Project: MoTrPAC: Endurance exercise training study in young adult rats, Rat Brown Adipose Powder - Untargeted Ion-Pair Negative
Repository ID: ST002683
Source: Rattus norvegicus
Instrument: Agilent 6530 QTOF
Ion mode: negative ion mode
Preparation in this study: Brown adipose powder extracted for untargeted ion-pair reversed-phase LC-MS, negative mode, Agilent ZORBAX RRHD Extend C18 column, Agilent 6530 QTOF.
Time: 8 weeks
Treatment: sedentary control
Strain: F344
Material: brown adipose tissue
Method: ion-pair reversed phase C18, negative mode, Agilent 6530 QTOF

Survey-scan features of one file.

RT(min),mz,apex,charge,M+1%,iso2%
13.30,441.003,3.3e3,-,-,-
13.30,447.007,3.2e3,-,-,-
13.30,421.010,3.1e3,-,-,-
13.30,936.239,2.8e3,-,-,-
13.30,532.022,2.4e3,-,-,-
13.32,659.035,6.1e3,-,-,-
13.32,607.030,5.5e3,-,-,-
13.32,523.010,5.5e3,-,-,-
13.32,671.038,5.4e3,1,55,-
13.32,521.011,4.5e3,-,-,-
13.32,485.012,4.1e3,-,-,-
13.32,437.007,3.2e3,-,-,-
13.32,582.025,3.2e3,-,-,-
13.32,648.036,3.0e3,-,-,-
13.32,425.005,2.8e3,-,-,-
13.32,833.047,2.8e3,-,-,-
13.32,395.004,2.3e3,-,-,-
13.32,907.062,2.3e3,-,-,-
13.32,686.036,2.1e3,-,-,-
13.33,631.025,5.6e3,-,-,-
13.33,567.019,5.2e3,-,-,-
13.33,481.013,3.5e3,-,-,-
13.33,401.005,3.2e3,-,-,-
13.33,548.018,2.2e3,-,-,-
13.35,601.029,7.4e3,-,-,-
13.35,587.020,6.8e3,-,-,-
13.35,563.024,6.0e3,1,45,-
13.35,527.022,4.3e3,-,-,-
13.35,811.045,4.0e3,-,-,-
13.35,503.011,4.0e3,-,-,-
13.35,467.014,3.7e3,-,-,-
13.35,465.011,3.5e3,-,-,-
13.35,566.029,2.4e3,-,-,-
13.35,514.018,2.4e3,-,-,-
13.35,586.022,2.4e3,-,-,-
13.35,873.052,2.2e3,-,-,-
13.37,597.028,5.8e3,-,-,-
13.37,531.021,5.2e3,-,-,-
13.37,495.012,4.6e3,-,-,-
13.37,757.038,4.4e3,-,-,-
13.37,813.048,3.6e3,-,-,-
13.37,817.045,3.4e3,-,-,-
13.37,823.049,3.4e3,-,-,-
13.37,419.003,3.4e3,-,-,-
13.37,825.049,3.1e3,-,-,-
13.37,588.031,3.0e3,-,-,-
13.37,855.051,2.7e3,-,-,-
13.37,879.063,2.6e3,-,-,-
13.37,544.024,2.3e3,-,-,-
13.38,508.251,7.8e3,-,-,-
13.38,629.031,7.1e3,-,-,-
13.38,627.031,5.8e3,-,-,-
13.38,530.233,5.2e3,-,-,-
13.38,535.016,4.7e3,-,-,-
13.38,491.007,4.5e3,-,-,-
13.38,700.187,3.5e3,-,-,-
13.38,829.058,3.4e3,-,-,-
13.38,475.012,3.3e3,-,-,-
13.38,594.033,3.3e3,-,-,-
13.38,847.047,2.7e3,-,-,-
13.38,239.165,2.6e3,-,-,-
13.38,442.282,2.5e3,-,-,-
13.38,785.165,2.5e3,-,-,-
13.38,568.012,2.5e3,-,-,-
13.38,871.050,2.2e3,-,-,-
13.40,581.025,6.3e3,-,-,-
13.40,599.024,5.9e3,-,-,-
13.40,723.040,5.5e3,1,62,-
13.40,635.035,5.2e3,-,-,-
13.40,591.031,4.9e3,1,56,-
13.40,525.017,3.9e3,-,-,-
13.40,614.028,3.9e3,-,-,-
13.40,835.052,3.6e3,-,-,-
13.40,437.002,3.1e3,-,-,-
13.40,837.050,3.0e3,-,-,-
13.40,608.034,2.8e3,-,-,-
13.40,869.055,2.7e3,-,-,-
13.40,700.049,2.7e3,-,-,-
13.40,580.027,2.6e3,-,-,-
13.40,861.051,2.4e3,-,-,-
13.40,552.020,2.3e3,-,-,-
13.42,611.033,5.9e3,1,57,91
13.42,755.045,4.9e3,-,-,-
13.42,767.042,4.2e3,-,-,-
13.42,610.033,3.7e3,-,-,-
13.42,781.052,3.6e3,1,54,-
13.42,674.043,3.3e3,-,-,-
13.42,815.047,3.2e3,-,-,-
13.42,666.038,3.2e3,-,-,-
13.42,461.006,3.1e3,-,-,-
13.42,829.046,3.0e3,-,-,-
13.42,584.033,3.0e3,-,-,-
13.42,570.020,2.7e3,-,-,-
13.42,877.060,2.3e3,1,49,-
13.43,645.030,6.0e3,-,-,-
13.43,585.024,5.4e3,-,-,-
13.43,655.034,5.3e3,1,67,-
13.43,559.026,5.2e3,1,41,-
13.43,691.037,5.2e3,-,-,-
13.43,703.038,5.1e3,1,65,-
13.43,576.028,3.4e3,-,-,-
13.43,431.002,2.8e3,-,-,-
13.43,608.026,2.8e3,-,-,-
13.43,586.018,2.7e3,-,-,-
13.43,449.008,2.3e3,-,-,-
13.43,348.992,2.1e3,-,-,-
13.45,651.030,6.8e3,-,-,-
13.45,621.034,5.0e3,1,53,97
13.45,603.031,4.8e3,-,-,-
13.45,771.044,4.7e3,-,-,-
13.45,545.017,4.6e3,-,-,-
13.45,541.012,4.2e3,-,-,-
13.45,797.050,4.2e3,-,-,-
13.45,809.045,4.0e3,-,-,-
13.45,795.046,3.8e3,-,-,-
13.45,694.048,3.7e3,-,-,-
13.45,676.038,3.5e3,-,-,-
13.45,827.047,3.2e3,-,-,-
13.45,813.058,3.1e3,-,-,-
13.45,843.057,3.0e3,-,-,-
13.45,853.059,2.9e3,-,-,-
13.45,578.033,2.8e3,-,-,-
13.45,859.057,2.6e3,-,-,-
13.45,867.059,2.5e3,-,-,-
13.45,562.027,2.2e3,-,-,-
13.45,392.997,2.1e3,-,-,-
13.45,411.002,2.1e3,-,-,-
13.47,684.238,9.4e3,1,26,-
13.47,769.216,7.7e3,1,31,-
13.47,854.194,6.3e3,1,32,-
13.47,458.239,6.3e3,-,-,-
13.47,727.033,6.2e3,-,-,-
13.47,615.025,5.9e3,1,55,91
13.47,555.353,5.8e3,-,-,-
13.47,639.039,5.6e3,-,-,-
13.47,719.035,5.6e3,-,-,-
13.47,759.039,5.5e3,-,-,-
13.47,739.039,5.3e3,-,-,-
13.47,939.171,5.1e3,-,-,-
13.47,547.017,4.9e3,-,-,-
13.47,785.046,4.7e3,-,-,-
13.47,699.032,4.7e3,-,-,-
13.47,763.039,4.7e3,-,-,-
13.47,1024.150,3.7e3,-,-,-
13.47,598.033,3.6e3,-,-,-
13.47,684.045,3.2e3,-,-,-
13.47,831.051,3.2e3,-,-,-
13.47,624.037,3.2e3,-,-,-
13.47,451.004,3.2e3,-,-,-
13.47,688.041,3.1e3,-,-,-
13.47,698.048,3.0e3,-,-,-
13.47,1109.126,2.9e3,-,-,-
13.47,572.022,2.9e3,-,-,-
13.47,847.056,2.9e3,-,-,-
13.47,1194.104,2.6e3,-,-,-
13.47,865.055,2.4e3,-,-,-
13.47,881.057,2.2e3,-,-,-
13.48,637.022,6.8e3,-,-,-
13.48,633.031,6.8e3,1,51,-
13.48,643.035,6.4e3,1,51,-
13.48,773.042,5.5e3,-,-,-
13.48,751.042,4.9e3,-,-,-
13.48,745.035,4.8e3,1,57,-
13.48,805.047,4.7e3,-,-,-
13.48,529.014,4.1e3,-,-,-
13.48,660.044,3.6e3,-,-,-
13.48,642.041,3.4e3,-,-,-
13.48,722.045,3.4e3,-,-,-
13.48,825.054,3.2e3,-,-,-
13.48,568.019,2.4e3,-,-,-
13.50,316.921,1.0e4,-,-,-
13.50,619.027,6.8e3,1,48,-
13.50,693.035,6.3e3,-,-,-
13.50,675.035,6.2e3,-,-,-
13.50,605.019,5.9e3,-,-,-
13.50,709.036,5.7e3,-,-,-
13.50,661.034,5.6e3,1,59,-
13.50,743.040,5.2e3,-,-,-
13.50,731.033,4.9e3,-,-,-
13.50,789.047,4.8e3,1,60,97
13.50,767.047,4.8e3,-,-,-
13.50,717.040,4.5e3,-,-,-
13.50,803.046,4.4e3,-,-,-
13.50,821.050,3.8e3,-,-,-
13.50,650.030,3.5e3,-,-,-
13.50,684.036,3.4e3,-,-,-
13.50,892.211,3.2e3,-,-,-
13.50,628.031,3.1e3,-,-,-
13.50,638.033,2.8e3,-,-,-
13.50,851.055,2.8e3,-,-,-
13.50,861.064,2.7e3,-,-,-
13.50,550.014,2.6e3,-,-,-
13.50,826.038,2.6e3,-,-,-
13.50,871.063,2.4e3,1,67,-
13.50,802.051,2.1e3,-,-,-
13.50,536.018,2.1e3,-,-,-
13.52,695.032,6.2e3,1,58,88
13.52,669.030,5.8e3,1,57,-
13.52,551.020,5.7e3,-,-,-
13.52,583.020,5.3e3,-,-,-
13.52,687.034,5.3e3,-,-,-
13.52,775.046,4.7e3,1,65,-
13.52,779.046,4.7e3,-,-,-
13.52,507.011,3.9e3,-,-,-
13.52,646.032,3.9e3,-,-,-
13.52,501.004,3.6e3,1,44,-
13.52,811.055,3.6e3,-,-,-
13.52,489.006,3.3e3,-,-,-
13.52,819.051,3.3e3,-,-,-
13.52,849.056,3.2e3,-,-,-
13.52,640.042,3.1e3,-,-,-
13.52,600.026,3.1e3,-,-,-
13.52,839.053,3.1e3,-,-,-
13.52,702.042,2.9e3,-,-,-
13.52,756.050,2.9e3,-,-,-
13.52,760.045,2.7e3,-,-,-
13.52,592.033,2.4e3,-,-,-
13.52,532.013,2.2e3,-,-,-
13.52,883.055,2.1e3,-,-,-
13.53,725.037,6.1e3,-,-,-
13.53,707.036,5.5e3,-,-,-
13.53,721.039,5.2e3,-,-,-
13.53,687.026,5.2e3,-,-,-
13.53,753.043,5.0e3,-,-,-
13.53,655.026,4.7e3,-,-,-
13.53,653.027,4.5e3,-,-,-
13.53,591.020,4.1e3,-,-,-
13.53,692.044,3.8e3,-,-,-
13.53,539.014,3.6e3,-,-,-
13.53,807.047,3.5e3,-,-,-
13.53,706.046,3.2e3,-,-,-
13.53,630.033,3.2e3,-,-,-
13.53,580.033,3.1e3,-,-,-
13.53,833.056,3.0e3,-,-,-
13.53,602.029,3.0e3,-,-,-
13.53,764.047,2.8e3,-,-,-
13.53,606.032,2.6e3,-,-,-
13.53,847.070,2.4e3,-,-,-
13.55,464.302,7.9e3,-,-,-
13.55,527.298,7.1e3,-,-,-
13.55,715.038,7.0e3,-,-,-
13.55,683.034,6.7e3,-,-,-
13.55,665.035,6.4e3,-,-,-
13.55,741.040,6.4e3,-,-,-
13.55,677.034,6.0e3,1,60,91
13.55,667.025,5.8e3,-,-,-
13.55,657.035,5.6e3,-,-,-
13.55,711.037,5.4e3,-,-,-
13.55,609.031,5.2e3,-,-,-
13.55,673.037,5.1e3,1,68,-
13.55,761.042,5.0e3,-,-,-
13.55,765.044,5.0e3,-,-,-
13.55,685.040,4.7e3,1,62,-
13.55,749.042,4.5e3,1,65,-
13.55,735.045,4.5e3,1,72,-
13.55,575.020,4.3e3,-,-,-
13.55,664.036,3.6e3,-,-,-
13.55,626.037,3.5e3,-,-,-
13.55,596.030,3.3e3,-,-,-
13.55,652.037,3.2e3,-,-,-
13.55,841.052,3.1e3,-,-,-
13.55,752.049,2.9e3,-,-,-
13.55,418.996,2.6e3,-,-,-
13.57,713.031,6.1e3,1,56,-
13.57,747.041,6.1e3,-,-,-
13.57,729.040,6.0e3,1,57,-
13.57,647.033,5.5e3,-,-,-
13.57,617.016,5.5e3,-,-,-
13.57,783.053,4.4e3,1,61,-
13.57,632.028,3.8e3,-,-,-
13.57,815.054,3.7e3,1,72,95
13.57,744.044,3.3e3,-,-,-
13.57,682.033,3.3e3,-,-,-
13.57,746.042,2.9e3,-,-,-
13.57,778.051,2.8e3,-,-,-
13.57,700.033,2.8e3,-,-,-
13.57,718.047,2.8e3,-,-,-
13.57,636.035,2.6e3,-,-,-
13.57,481.002,2.5e3,-,-,-
13.57,838.056,2.3e3,-,-,-
13.57,572.010,2.2e3,-,-,-
13.58,734.047,3.1e3,-,-,-
13.58,680.043,3.1e3,-,-,-
13.58,485.008,3.0e3,-,-,-
13.58,728.045,2.9e3,-,-,-
13.58,820.057,2.4e3,-,-,-
13.58,814.053,2.3e3,-,-,-
13.58,824.057,2.2e3,-,-,-
13.58,416.276,2.2e3,-,-,-
13.58,782.056,2.2e3,-,-,-
13.60,510.129,1.0e4,-,-,-
13.60,532.112,7.6e3,-,-,-
13.60,787.048,6.7e3,-,-,-
13.60,705.037,6.0e3,-,-,-
13.60,663.028,5.6e3,-,-,-
13.60,649.028,5.2e3,-,-,-
13.60,689.036,5.2e3,-,-,-
13.60,617.086,5.0e3,-,-,-
13.60,639.024,4.8e3,-,-,-
13.60,603.017,4.1e3,-,-,-
13.60,557.016,3.7e3,-,-,-
13.60,694.040,3.5e3,-,-,-
13.60,658.041,3.4e3,-,-,-
13.60,872.034,3.2e3,-,-,-
13.60,712.042,3.1e3,-,-,-
13.60,465.007,2.3e3,-,-,-
13.60,455.000,2.2e3,-,-,-
13.60,798.065,2.2e3,-,-,-
13.60,857.057,2.2e3,-,-,-
13.62,737.041,5.5e3,1,61,-
13.62,702.054,5.2e3,-,-,-
13.62,573.015,5.1e3,-,-,-
13.62,777.040,4.8e3,-,-,-
13.62,757.042,4.6e3,1,67,-
13.62,749.045,4.5e3,-,-,-
13.62,799.049,3.8e3,1,66,109
13.62,672.046,3.3e3,-,-,-
13.62,748.050,3.0e3,-,-,-
13.62,780.054,2.7e3,-,-,-
13.62,732.040,2.7e3,-,-,-
13.62,804.055,2.6e3,-,-,-
13.62,792.057,2.5e3,-,-,-
13.62,857.064,2.2e3,-,-,-
13.62,852.052,2.1e3,-,-,-
13.63,697.039,6.2e3,-,-,-
13.63,733.040,6.0e3,-,-,-
13.63,769.047,5.0e3,1,61,-
13.63,726.047,3.9e3,-,-,-
13.63,157.123,3.5e3,-,-,-
13.63,551.013,3.3e3,-,-,-
13.63,519.010,3.2e3,-,-,-
13.63,826.046,3.1e3,-,-,-
13.63,766.051,3.0e3,-,-,-
13.63,584.023,2.9e3,-,-,-
13.63,531.008,2.8e3,-,-,-
13.63,806.057,2.3e3,-,-,-
13.63,664.355,2.3e3,-,-,-
13.63,430.995,2.1e3,-,-,-
13.63,828.050,2.1e3,-,-,-
13.65,445.199,5.6e3,-,-,-
13.65,681.025,5.3e3,-,-,-
13.65,473.268,5.1e3,-,-,-
13.65,690.044,3.6e3,-,-,-
13.65,708.043,3.6e3,-,-,-
13.65,742.048,3.5e3,-,-,-
13.65,726.041,3.5e3,-,-,-
13.65,545.009,3.4e3,-,-,-
13.65,716.046,3.2e3,-,-,-
13.65,754.050,3.2e3,-,-,-
13.65,768.058,3.1e3,-,-,-
13.65,772.057,3.0e3,-,-,-
13.65,654.041,2.9e3,-,-,-
13.65,774.051,2.9e3,-,-,-
13.67,605.012,5.7e3,-,-,-
13.67,691.029,4.3e3,-,-,-
13.67,581.016,3.9e3,-,-,-
13.67,430.292,3.7e3,-,-,-
13.67,1122.999,3.7e3,-,-,-
13.67,728.039,3.3e3,-,-,-
13.67,666.029,3.3e3,-,-,-
13.67,788.056,3.1e3,-,-,-
13.67,786.053,2.7e3,-,-,-
13.67,796.053,2.3e3,-,-,-
13.67,568.010,2.2e3,-,-,-
13.67,808.060,2.1e3,-,-,-
13.67,830.061,2.1e3,-,-,-
13.68,911.764,1.1e4,-,-,-
13.68,996.741,1.1e4,-,-,-
13.68,1081.719,8.5e3,-,-,-
13.68,701.035,5.8e3,1,47,-
13.68,359.184,5.3e3,-,-,-
13.68,680.035,3.8e3,-,-,-
13.68,710.042,3.4e3,-,-,-
13.68,537.008,3.1e3,1,52,-
13.68,762.050,3.1e3,-,-,-
13.68,509.001,3.0e3,-,-,-
13.68,459.091,2.9e3,-,-,-
13.68,869.066,2.8e3,1,69,61
13.68,792.051,2.4e3,-,-,-
13.68,794.056,2.2e3,-,-,-
13.68,463.000,2.2e3,-,-,-
13.70,362.158,9.0e3,-,-,-
13.70,1166.696,6.7e3,-,-,-
13.70,589.015,3.7e3,-,-,-
13.70,740.043,3.5e3,-,-,-
13.70,641.020,3.5e3,-,-,-
13.70,865.068,2.2e3,1,67,-
13.72,720.044,3.6e3,-,-,-
13.72,621.019,3.5e3,-,-,-
13.72,682.031,3.1e3,-,-,-
13.72,557.009,2.9e3,-,-,-
13.72,642.039,2.8e3,-,-,-
13.72,660.036,2.7e3,-,-,-
13.72,636.026,2.1e3,-,-,-
13.72,515.008,2.1e3,-,-,-
13.73,719.038,4.5e3,-,-,-
13.73,607.015,3.4e3,-,-,-
13.73,686.036,2.4e3,-,-,-
13.73,810.053,2.4e3,-,-,-
13.73,840.056,2.1e3,-,-,-
